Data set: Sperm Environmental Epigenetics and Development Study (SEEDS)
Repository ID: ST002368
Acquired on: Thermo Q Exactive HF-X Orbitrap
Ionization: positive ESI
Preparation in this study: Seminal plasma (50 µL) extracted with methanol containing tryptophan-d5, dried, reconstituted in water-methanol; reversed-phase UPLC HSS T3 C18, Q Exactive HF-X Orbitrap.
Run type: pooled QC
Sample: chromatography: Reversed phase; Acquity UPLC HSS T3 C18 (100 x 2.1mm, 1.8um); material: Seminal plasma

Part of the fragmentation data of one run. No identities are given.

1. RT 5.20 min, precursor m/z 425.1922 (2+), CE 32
70.0650 : 1833
84.0441 : 1466
84.0807 : 5459
86.0967 : 4141
110.0714 : 3279
129.1022 : 3318
147.1142 : 1587
183.1495 : 1719
201.1232 : 2054
245.1131 : 1796
302.1255 : 1924
302.6250 : 2771
311.1360 : 2075
361.1430 : 1787
367.6786 : 2622
416.1871 : 3445
416.6839 : 2280
425.1865 : 10000

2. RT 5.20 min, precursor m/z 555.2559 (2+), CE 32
84.0445 : 2888
84.0808 : 2639
86.0965 : 3914
101.0710 : 2527
110.0714 : 6567
129.1024 : 3757
130.0502 : 2499
147.0766 : 3142
156.0770 : 1577
187.1443 : 10000
215.1394 : 1458
501.4907 : 2087
533.2625 : 2827
539.9666 : 2323
540.2986 : 1431
668.3198 : 4163
668.6523 : 3735
668.9857 : 2294

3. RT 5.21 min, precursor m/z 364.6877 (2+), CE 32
57.7823 : 1074
70.0287 : 1497
70.0655 : 10000
84.0807 : 1521
87.0553 : 4321
88.0394 : 2727
100.9442 : 1054
110.0720 : 1478
145.2095 : 1102
185.0564 : 3530
229.1540 : 2842
247.1834 : 908
336.9357 : 1371
364.6928 : 2295
423.3075 : 1117
499.3004 : 2130

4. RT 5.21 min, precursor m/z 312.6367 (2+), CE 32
70.0653 : 1715
84.0810 : 568
86.0965 : 1216
91.0542 : 2012
101.0712 : 443
129.1025 : 573
149.0250 : 1051
183.1496 : 615
211.1436 : 601
281.0507 : 2158
282.1104 : 1132
283.0293 : 1024
285.0770 : 522
290.6237 : 4717
291.1269 : 1063
297.0467 : 704
299.0614 : 10000
302.7813 : 441

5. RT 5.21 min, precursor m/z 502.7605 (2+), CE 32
70.0652 : 1648
84.0445 : 639
84.0808 : 2986
86.0965 : 3479
102.0546 : 538
110.0711 : 922
116.0707 : 3379
129.1024 : 10000
215.1405 : 1078
240.1347 : 1880
243.1724 : 539
260.1968 : 4404
371.2313 : 741
389.2428 : 745
431.2350 : 1108
445.2285 : 1385
502.7606 : 9546
861.4775 : 775

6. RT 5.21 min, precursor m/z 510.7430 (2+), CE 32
84.0447 : 615
84.0809 : 1471
86.0964 : 1216
110.0717 : 1440
120.0811 : 565
129.1021 : 1237
277.1181 : 423
396.6679 : 1014
405.6757 : 630
424.2022 : 414
430.2084 : 447
439.2144 : 959
439.7179 : 443
453.2137 : 693
462.2165 : 1528
501.7402 : 921
502.2369 : 544
510.7441 : 10000

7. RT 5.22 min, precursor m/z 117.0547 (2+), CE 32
52.1936 : 105
56.9649 : 164
59.0733 : 135
71.9519 : 473
72.0804 : 428
74.0966 : 105
84.9598 : 10000
100.1123 : 764
102.9702 : 318
193.2840 : 107

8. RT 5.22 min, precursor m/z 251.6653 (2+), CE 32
69.0701 : 951
84.0809 : 1266
86.0965 : 10000
87.1007 : 319
129.1024 : 6226
130.1054 : 289
139.0870 : 200
147.1134 : 223
222.1238 : 622
240.1343 : 3394
241.1367 : 378
251.6654 : 514
258.1449 : 675
260.1967 : 774
371.2285 : 1472
372.2209 : 274
389.2387 : 1260
390.2435 : 245

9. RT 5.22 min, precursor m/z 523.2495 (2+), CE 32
87.0554 : 1863
102.0552 : 1628
120.0657 : 4312
171.0767 : 1730
183.1491 : 1810
189.0871 : 4385
207.0976 : 5854
216.0981 : 1727
355.1485 : 1906
363.6621 : 3645
406.2062 : 8892
406.7064 : 2389
463.7212 : 1564
515.2213 : 2236
612.2394 : 1635
629.2645 : 10000
630.2664 : 2046
839.4018 : 4006

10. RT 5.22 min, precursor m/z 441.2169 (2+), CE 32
70.0652 : 3474
84.0445 : 677
84.0808 : 2617
110.0715 : 1921
120.0809 : 2583
129.1024 : 3474
204.1345 : 1076
207.1248 : 1157
231.1130 : 2382
235.1192 : 1683
263.6386 : 647
266.1364 : 703
312.1672 : 1831
389.2155 : 1333
432.7046 : 905
441.2168 : 10000
493.2201 : 887
526.2772 : 622

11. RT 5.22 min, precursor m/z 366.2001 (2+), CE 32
60.0446 : 1190
84.0447 : 1340
84.0809 : 4912
86.0965 : 6245
87.0551 : 864
129.1024 : 10000
131.0817 : 6987
132.1025 : 2537
155.0823 : 862
214.1185 : 2103
240.1343 : 1378
242.1135 : 4392
260.1971 : 2449
348.6823 : 1620
357.1946 : 1090
357.6891 : 2341
366.2010 : 6226
490.2865 : 2065

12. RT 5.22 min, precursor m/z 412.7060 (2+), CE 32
70.0652 : 4656
84.0444 : 823
84.0808 : 3423
110.0715 : 2189
120.0809 : 4153
129.1024 : 2798
130.0860 : 1426
147.1130 : 1660
166.0599 : 801
186.0898 : 1080
195.0859 : 724
207.1243 : 1348
231.1131 : 3372
235.1210 : 2247
283.6559 : 3738
332.1924 : 2268
412.7062 : 10000
469.2486 : 956

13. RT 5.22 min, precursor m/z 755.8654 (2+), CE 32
110.0714 : 645
129.1023 : 992
147.1130 : 203
157.0974 : 273
216.0977 : 349
226.1201 : 206
258.1075 : 191
261.1558 : 402
295.1415 : 272
332.1956 : 300
675.3753 : 192
682.8184 : 227
691.8195 : 219
707.3371 : 190
746.8702 : 600
747.3536 : 638
747.8429 : 206
755.8691 : 10000

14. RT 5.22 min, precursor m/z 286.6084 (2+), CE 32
70.0287 : 2769
70.0649 : 2039
86.0963 : 3513
110.0713 : 6016
130.0650 : 10000
156.0762 : 3787
159.0906 : 3057
164.0808 : 1552
188.0704 : 4792
206.0929 : 2014
225.0979 : 1620
253.0945 : 1732
254.6006 : 3247
255.0926 : 4231
255.5946 : 1868
263.6074 : 4336
264.1059 : 1832
270.6383 : 1531

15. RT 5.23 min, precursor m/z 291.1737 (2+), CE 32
86.0965 : 10000
110.0716 : 4426
156.0772 : 472
157.1339 : 1378
185.1275 : 496
218.8683 : 2339
220.8871 : 559
221.1058 : 517
249.0989 : 994
251.1489 : 725
259.1140 : 893
269.1603 : 3479
277.9195 : 493
302.8020 : 498
319.1489 : 518
337.1645 : 1085
380.2002 : 833
468.2598 : 1857

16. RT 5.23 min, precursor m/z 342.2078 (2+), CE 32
70.0651 : 2573
72.0810 : 10000
84.0443 : 1884
84.0808 : 3262
86.0967 : 3662
116.0720 : 1322
129.1023 : 4529
130.0861 : 1237
147.1142 : 2700
197.1285 : 4094
226.1201 : 1350
230.1526 : 1777
244.1291 : 1390
261.1552 : 5171
264.1621 : 2041
302.7944 : 1196
360.2243 : 3223
459.2897 : 1893

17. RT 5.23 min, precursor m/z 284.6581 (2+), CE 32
86.0965 : 10000
87.0998 : 381
110.0713 : 3433
152.0322 : 336
153.0347 : 209
154.0833 : 193
156.0472 : 209
156.0770 : 6982
157.0799 : 385
159.0773 : 445
187.0715 : 294
251.1504 : 191
266.1138 : 173
269.1617 : 726
284.6620 : 465
340.1967 : 300
455.2244 : 2629
456.2280 : 436

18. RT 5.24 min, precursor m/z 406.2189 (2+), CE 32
84.0806 : 644
86.0965 : 3525
87.0555 : 611
88.0394 : 1333
110.0714 : 5000
141.1024 : 775
147.1128 : 880
156.0764 : 842
156.1026 : 739
183.1131 : 906
201.1235 : 10000
202.1270 : 1019
229.1179 : 1168
266.1600 : 983
284.1720 : 1642
468.2932 : 850
582.3343 : 1799
583.3369 : 584

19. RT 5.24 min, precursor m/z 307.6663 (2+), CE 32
55.3484 : 5023
64.6457 : 4468
70.0656 : 5858
73.8818 : 4420
86.0959 : 7638
93.0702 : 7450
100.9519 : 5206
110.0713 : 7087
111.0796 : 4936
151.1116 : 7032
250.6503 : 9798
255.1090 : 5922
273.1170 : 10000
281.5698 : 4560
343.1642 : 4872

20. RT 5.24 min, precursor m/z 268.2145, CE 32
58.0655 : 4331
58.9970 : 2502
81.0700 : 6132
84.0813 : 7858
85.0287 : 10000
86.0317 : 6458
87.0336 : 6118
110.0718 : 4808
112.1130 : 9616
136.0609 : 3703
186.2267 : 2710
209.0735 : 8263
268.2118 : 8017

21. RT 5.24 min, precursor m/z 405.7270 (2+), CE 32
84.0808 : 682
86.0964 : 3472
87.0550 : 640
88.0395 : 1127
110.0714 : 4656
141.1022 : 754
147.1133 : 750
156.0766 : 881
183.1123 : 850
201.1234 : 10000
202.1260 : 609
229.1181 : 1283
266.1604 : 930
284.1713 : 1454
348.2137 : 697
405.7274 : 4097
468.2963 : 668
582.3359 : 1840

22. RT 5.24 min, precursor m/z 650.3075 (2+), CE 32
110.0715 : 1494
156.1022 : 316
201.1235 : 2734
229.1186 : 351
253.0938 : 583
421.7162 : 590
462.2438 : 486
536.2521 : 364
577.2641 : 454
586.2625 : 575
586.7619 : 382
590.3411 : 720
592.7952 : 357
641.3026 : 613
641.7988 : 867
650.3084 : 10000
705.3674 : 511
842.4280 : 496

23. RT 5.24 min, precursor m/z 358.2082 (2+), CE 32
72.0809 : 6392
87.0558 : 1082
88.0394 : 1945
110.0714 : 1372
127.0869 : 1738
141.1023 : 1920
158.0928 : 1421
169.0968 : 2157
175.1190 : 3003
186.1240 : 10000
201.1241 : 1223
214.1184 : 2192
257.1607 : 974
274.1877 : 4272
341.1829 : 1818
403.2304 : 2705
502.2994 : 6313
503.3059 : 1039

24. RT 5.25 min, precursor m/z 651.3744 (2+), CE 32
110.0714 : 6203
129.1024 : 1757
156.1019 : 1475
201.1235 : 10000
202.1263 : 2259
229.1175 : 1222
253.0928 : 2261
422.2196 : 1921
462.2447 : 1243
536.7545 : 1831
586.7615 : 2295
590.3422 : 1355
591.3444 : 1391
593.2972 : 1136
641.8008 : 2455
642.3001 : 2698
706.3722 : 1452
843.4285 : 1453

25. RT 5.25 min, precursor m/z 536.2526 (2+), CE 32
84.0445 : 2252
84.0808 : 1849
86.0965 : 3191
102.0550 : 1124
110.0714 : 9028
129.1024 : 1953
185.1647 : 1464
253.0929 : 1444
421.7166 : 2920
422.2184 : 1185
462.2452 : 953
472.2059 : 877
527.2476 : 1048
527.7413 : 1702
528.2426 : 940
536.2527 : 10000
590.3411 : 1143
705.3677 : 1237

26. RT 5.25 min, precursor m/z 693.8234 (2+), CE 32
110.0715 : 2181
129.1024 : 981
141.1025 : 297
201.1236 : 2214
229.1195 : 310
253.0936 : 599
465.2394 : 611
579.7696 : 348
636.3121 : 308
641.3030 : 646
641.8002 : 425
677.3721 : 684
680.0807 : 293
684.8235 : 620
685.3132 : 613
693.8259 : 10000
792.4028 : 524
929.4639 : 435

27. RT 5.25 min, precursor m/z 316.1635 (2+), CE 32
60.0811 : 1484
85.0283 : 9024
86.0957 : 990
109.0637 : 2196
110.0717 : 1873
120.0807 : 10000
137.0598 : 6734
144.1016 : 970
152.0576 : 1046
155.0700 : 982
156.0766 : 2715
203.1135 : 2053
211.0965 : 5449
239.0902 : 2409
257.0999 : 1866
267.1049 : 974
302.0540 : 1138
507.0779 : 914

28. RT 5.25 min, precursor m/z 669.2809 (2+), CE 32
101.0708 : 426
110.0715 : 2440
129.1024 : 1949
185.1650 : 865
324.6115 : 635
418.6783 : 1241
424.1499 : 441
583.2165 : 717
589.7536 : 533
596.2319 : 634
605.2261 : 864
638.2621 : 1124
638.7699 : 745
647.2681 : 2666
647.7700 : 1405
660.2801 : 1686
660.7802 : 1165
669.2850 : 10000

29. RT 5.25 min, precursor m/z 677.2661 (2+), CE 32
110.0715 : 2451
129.1023 : 1886
130.0661 : 2430
201.1246 : 1298
426.6647 : 1361
546.3305 : 1506
632.7549 : 1514
645.7509 : 1469
646.2499 : 2905
646.7523 : 1931
649.1663 : 1880
654.7572 : 3552
655.2534 : 6133
655.7532 : 2344
668.2656 : 2991
668.7563 : 1823
677.2696 : 10000
705.3667 : 1313

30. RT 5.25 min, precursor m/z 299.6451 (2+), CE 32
74.0593 : 1277
110.0716 : 2564
116.0701 : 1269
118.0495 : 1096
140.0013 : 2703
167.9969 : 1251
186.0064 : 1968
204.0195 : 1197
265.0171 : 1733
271.0942 : 1517
272.0795 : 1131
281.0504 : 10000
282.0523 : 3247
283.0401 : 5587
284.0365 : 1336
285.0269 : 2788
302.0608 : 3143
317.1017 : 5384

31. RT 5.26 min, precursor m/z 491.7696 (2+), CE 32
70.0652 : 1705
84.0447 : 626
84.0810 : 2037
86.0966 : 1528
116.0707 : 10000
129.1024 : 4248
222.1253 : 447
229.1536 : 780
240.1346 : 1096
420.2410 : 1732
420.7462 : 562
425.7245 : 657
434.2374 : 1277
434.7392 : 493
491.7701 : 4314
754.3845 : 583
867.4666 : 1855
868.4670 : 603

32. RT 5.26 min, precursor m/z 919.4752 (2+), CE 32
129.1022 : 6452
187.1446 : 3743
197.1292 : 4174
215.1394 : 3464
216.0981 : 2280
261.1534 : 2225
310.2138 : 2088
332.1926 : 2161
747.3483 : 2046
755.8767 : 10000
756.3624 : 6874
756.8588 : 2163
812.4126 : 3026
910.4644 : 3410
910.9433 : 4951
911.4447 : 2540
1510.6785 : 3879
1511.7042 : 3044

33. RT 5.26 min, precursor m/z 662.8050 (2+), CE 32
110.0714 : 5496
120.0807 : 1465
129.1023 : 7592
136.0753 : 991
240.1349 : 1739
420.2410 : 988
593.9297 : 1434
594.2546 : 1312
617.0385 : 982
617.2903 : 1332
617.5410 : 913
657.8022 : 889
658.0513 : 1471
658.3044 : 1309
662.8048 : 10000
890.3965 : 1898
890.8742 : 1937
891.3762 : 1021

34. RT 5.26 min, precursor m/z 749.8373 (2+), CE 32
106.0500 : 1067
129.1023 : 1857
136.0758 : 10000
148.0762 : 967
175.0718 : 875
193.0815 : 1812
216.0979 : 2395
221.0923 : 3215
240.1362 : 958
303.1303 : 1249
350.1348 : 1368
355.1617 : 1379
653.8044 : 1131
697.3188 : 1132
740.8417 : 1249
741.3310 : 1487
749.8441 : 6318
1091.5040 : 1570

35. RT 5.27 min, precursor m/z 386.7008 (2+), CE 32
70.0652 : 710
84.0442 : 660
86.0964 : 768
102.0552 : 434
110.0591 : 599
112.0871 : 549
128.0706 : 663
166.1129 : 457
222.6553 : 743
230.6344 : 804
286.6426 : 489
287.1785 : 1104
308.1636 : 3696
308.6648 : 827
343.1842 : 583
356.1927 : 469
364.7058 : 10000
365.2063 : 2712

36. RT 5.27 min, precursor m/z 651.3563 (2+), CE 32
110.0714 : 6689
129.1025 : 4516
131.0830 : 1596
201.1235 : 10000
202.1247 : 1840
229.1200 : 1230
242.1122 : 1386
253.0947 : 2054
422.2204 : 1557
536.7553 : 1779
586.7595 : 1944
590.3483 : 1579
591.3479 : 1379
593.3017 : 1618
641.8055 : 2934
642.3054 : 2828
706.3752 : 1229
843.4473 : 1495

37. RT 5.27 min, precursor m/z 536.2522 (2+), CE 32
84.0445 : 6597
84.0809 : 3582
86.0965 : 10000
101.0712 : 2279
102.0552 : 3372
110.0715 : 8765
129.1023 : 3955
130.0500 : 2637
136.0756 : 2527
140.0704 : 1859
147.0766 : 2737
185.1652 : 4834
195.0832 : 1549
231.0967 : 1339
536.2548 : 4561
575.5336 : 1637
596.8955 : 1351
600.2983 : 1660

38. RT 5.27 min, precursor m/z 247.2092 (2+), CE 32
58.0654 : 2474
84.0804 : 2317
84.9601 : 4275
85.0284 : 3860
86.0317 : 2465
112.1120 : 3208
130.1119 : 971
137.1309 : 745
188.1010 : 1771
205.0370 : 1882
210.1674 : 1037
215.0237 : 1372
233.0363 : 870
238.6964 : 10000
239.1975 : 2754
365.2777 : 2148
366.2804 : 1189
436.3540 : 980

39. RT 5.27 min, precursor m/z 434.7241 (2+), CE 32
84.0811 : 1215
86.0965 : 3723
88.0394 : 1912
110.0715 : 4949
129.1029 : 1241
141.1028 : 1058
156.1024 : 1132
201.1237 : 10000
201.1637 : 762
202.1269 : 1510
253.0940 : 1144
421.7204 : 856
422.2251 : 973
527.2446 : 646
527.7408 : 1249
536.2557 : 3308
536.7497 : 3176
537.2609 : 1119

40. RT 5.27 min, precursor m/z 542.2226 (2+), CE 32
84.0445 : 7139
84.0808 : 4812
86.0965 : 7358
101.0714 : 2418
102.0545 : 1737
110.0715 : 10000
120.0806 : 1273
129.0659 : 968
129.1022 : 6118
130.0493 : 3274
136.0751 : 1793
147.0759 : 2480
185.1647 : 1326
201.1235 : 4802
240.1355 : 908
241.0839 : 1169
533.2219 : 894
673.3556 : 851

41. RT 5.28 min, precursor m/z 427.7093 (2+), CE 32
60.0447 : 1853
70.0654 : 4365
84.0807 : 5483
86.0965 : 5420
88.0398 : 2510
96.8896 : 1348
110.0716 : 10000
129.1024 : 5059
155.1156 : 1952
201.1238 : 4341
216.2878 : 2216
302.8069 : 2301
527.7369 : 1885
670.5320 : 1725

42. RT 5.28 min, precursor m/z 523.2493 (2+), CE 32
84.0445 : 5107
84.0809 : 6245
86.0964 : 3584
101.0711 : 2413
110.0715 : 10000
120.0810 : 6934
129.1024 : 9355
157.0982 : 1539
186.0883 : 1791
235.1192 : 2427
240.1344 : 2429
319.1419 : 2130
420.2426 : 2124
477.7305 : 2001
526.2596 : 3311
526.7581 : 1537
581.2791 : 1591
599.7894 : 1530

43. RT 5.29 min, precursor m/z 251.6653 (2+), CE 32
50.7727 : 1931
84.0807 : 2906
86.0963 : 7418
86.9770 : 2209
98.9840 : 2763
113.9570 : 2584
129.1023 : 4441
138.0524 : 4852
139.0564 : 2117
154.0836 : 4865
188.9691 : 5719
192.0509 : 2094
206.9827 : 10000
218.9802 : 6168
235.0962 : 6281
236.9904 : 9403

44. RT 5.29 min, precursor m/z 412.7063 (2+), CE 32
70.0653 : 1648
72.0807 : 1445
84.0451 : 2556
84.0810 : 5535
86.0971 : 1572
110.0717 : 3794
129.1021 : 10000
152.1434 : 1935
171.1137 : 2155
240.1339 : 1682
301.1420 : 5068
370.7036 : 1723
395.2081 : 2166

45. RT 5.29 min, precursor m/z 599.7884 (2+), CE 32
84.0445 : 3643
84.0809 : 2549
86.0965 : 6489
101.0710 : 1450
110.0714 : 10000
129.1021 : 2415
130.0501 : 4844
136.0757 : 3906
147.0764 : 4392
173.1285 : 2084
187.1446 : 2410
201.1233 : 2391
477.7309 : 5127
478.2318 : 2045
599.7845 : 9604
694.2850 : 3901
694.6183 : 3877
694.9512 : 2532

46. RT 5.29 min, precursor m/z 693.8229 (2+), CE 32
110.0714 : 10000
129.1022 : 6970
195.0831 : 2252
319.1395 : 1658
672.3224 : 1718
672.5752 : 1997
675.3259 : 1827
679.8256 : 2405
680.0803 : 2681
680.3304 : 2436
684.8287 : 2347
685.3068 : 1965
688.5905 : 3159
688.8345 : 4114
689.0898 : 3179
689.3384 : 2327
871.4153 : 2655
871.9065 : 2526

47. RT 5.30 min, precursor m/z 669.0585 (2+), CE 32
101.0711 : 2170
102.0551 : 1337
110.0715 : 10000
129.1022 : 8839
130.0505 : 1409
136.0746 : 2225
147.0778 : 1977
185.1638 : 2286
240.1359 : 1636
261.0620 : 1473
624.2874 : 1565
658.8035 : 1376
659.0644 : 1377
659.3079 : 1564
664.2951 : 1381
665.0539 : 1699
885.0732 : 1723
885.4198 : 1595

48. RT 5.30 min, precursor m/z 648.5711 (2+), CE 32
101.0709 : 3513
102.0553 : 2360
105.0662 : 3945
110.0715 : 9546
129.1024 : 10000
130.0499 : 4365
136.0759 : 3142
140.0705 : 1774
147.0767 : 5068
185.1648 : 6631
203.1027 : 1865
213.1611 : 1951
216.0975 : 2776
231.0940 : 1899
752.1144 : 1738
752.3704 : 2404
752.6185 : 3049
752.8793 : 1846

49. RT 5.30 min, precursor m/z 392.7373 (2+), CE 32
70.0656 : 5073
72.0810 : 3145
74.0599 : 2299
84.0447 : 5942
100.9518 : 2325
101.0698 : 2744
110.0721 : 2505
130.0502 : 9004
136.0767 : 4026
147.0761 : 10000
149.0242 : 6138
150.0267 : 2627
248.1236 : 2917
280.1688 : 2451
308.1729 : 2369
309.1806 : 3113
325.1973 : 3152
537.3432 : 3352

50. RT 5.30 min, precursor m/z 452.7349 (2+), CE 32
64.5844 : 1458
70.0284 : 2444
70.0653 : 1547
72.0803 : 3130
84.0448 : 3181
84.0807 : 3328
86.0964 : 8008
110.0717 : 10000
129.1031 : 5469
130.0502 : 1503
147.0772 : 1720
201.1235 : 9028
201.4979 : 1696
203.1052 : 2327
275.2378 : 1476
404.1904 : 1548
564.3094 : 4604
564.8095 : 2751

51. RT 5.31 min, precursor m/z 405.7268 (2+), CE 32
72.0809 : 2454
84.0447 : 2539
84.0808 : 2549
86.0964 : 4043
110.0716 : 10000
129.1025 : 2676
136.0755 : 4131
137.0783 : 3103
156.0767 : 1831
183.0851 : 1626
201.1234 : 9272
211.0856 : 2404
227.1397 : 2192
229.0955 : 6040
248.1113 : 2004
294.1174 : 4385
359.1427 : 1841
405.7228 : 2161

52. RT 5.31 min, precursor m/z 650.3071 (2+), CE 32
101.0713 : 2951
102.0548 : 1689
105.0661 : 5003
110.0715 : 9619
129.1024 : 4747
130.0503 : 5006
136.0756 : 4167
147.0764 : 5886
181.0614 : 1895
185.1647 : 4349
195.0856 : 2197
216.0982 : 2861
632.2865 : 1670
650.3008 : 10000
755.3700 : 1947
755.6037 : 2151
866.3840 : 3986
866.8835 : 1871

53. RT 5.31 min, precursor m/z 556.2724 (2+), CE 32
84.0446 : 1006
86.0963 : 1028
110.0714 : 3796
127.0867 : 810
129.1389 : 915
142.0861 : 934
156.0771 : 3235
187.1078 : 7363
201.1239 : 2084
203.2226 : 1065
215.1025 : 2581
229.1179 : 786
449.2261 : 2017
449.7234 : 690
556.2734 : 10000
669.3293 : 1060
798.3736 : 1572
897.4432 : 1312

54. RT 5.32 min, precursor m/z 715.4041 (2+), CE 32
110.0717 : 615
129.1024 : 4243
130.0501 : 735
140.0706 : 650
147.0765 : 1460
186.1243 : 740
212.1034 : 724
216.0975 : 726
240.1349 : 958
260.1610 : 666
583.3115 : 542
642.3758 : 525
660.3758 : 481
706.4058 : 2617
706.8937 : 4229
707.3771 : 1536
715.4060 : 10000
731.4091 : 660

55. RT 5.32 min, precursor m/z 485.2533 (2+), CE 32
70.0652 : 3635
72.0808 : 4531
84.0443 : 5283
84.0808 : 4775
86.0964 : 8267
101.0709 : 1781
110.0715 : 4600
129.1022 : 7026
130.0505 : 2218
147.0765 : 2045
201.1238 : 9663
229.1185 : 2361
478.5990 : 3096
478.9231 : 6279
479.2589 : 4009
485.2553 : 10000
628.3042 : 1852
741.3934 : 1654

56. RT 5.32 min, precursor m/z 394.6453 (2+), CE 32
56.0496 : 1449
70.0287 : 2079
74.0601 : 4155
84.0440 : 1220
102.0547 : 2532
110.0715 : 9727
120.0657 : 10000
130.0450 : 1023
130.0654 : 9966
156.0770 : 882
159.0917 : 3376
206.0914 : 1059
225.1012 : 1132
253.0938 : 3938
271.1036 : 856
321.1182 : 1685
368.1193 : 2766
483.1464 : 3103

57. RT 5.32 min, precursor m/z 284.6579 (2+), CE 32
86.0965 : 10000
87.1002 : 403
110.0715 : 3176
142.1232 : 322
156.0770 : 8184
159.0773 : 517
183.1122 : 337
187.0724 : 478
201.1239 : 426
229.1190 : 334
241.1702 : 760
268.9817 : 294
269.1620 : 488
287.0079 : 328
302.0670 : 283
340.1995 : 686
455.2255 : 2034
456.2273 : 339

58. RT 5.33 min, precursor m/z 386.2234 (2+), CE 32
64.7454 : 2959
72.0811 : 3352
78.4100 : 2981
84.0438 : 3032
86.0963 : 4912
104.9611 : 2832
110.0717 : 10000
118.1810 : 3110
321.0571 : 3069
377.2144 : 3345
386.2209 : 4165

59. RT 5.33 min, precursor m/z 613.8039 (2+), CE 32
86.0965 : 10000
101.0710 : 1487
110.0714 : 3596
129.1023 : 3262
142.1231 : 825
187.1446 : 2480
197.1297 : 2627
215.1395 : 2246
310.2129 : 1769
504.5804 : 1168
504.9015 : 1049
542.2687 : 960
756.3634 : 8022
756.8536 : 6729
757.3428 : 2205
812.9095 : 1559
813.4089 : 1724
863.9339 : 861

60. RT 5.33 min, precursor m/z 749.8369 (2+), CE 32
110.0717 : 1466
129.1022 : 2373
136.0758 : 10000
193.0817 : 1711
216.0979 : 2384
221.0925 : 2864
240.1344 : 1031
303.1307 : 1285
350.1343 : 1305
355.1638 : 1015
653.7971 : 1080
697.3169 : 1293
740.8499 : 1293
741.3491 : 1990
745.6028 : 1998
745.8578 : 4014
746.1129 : 2749
1091.4927 : 1624
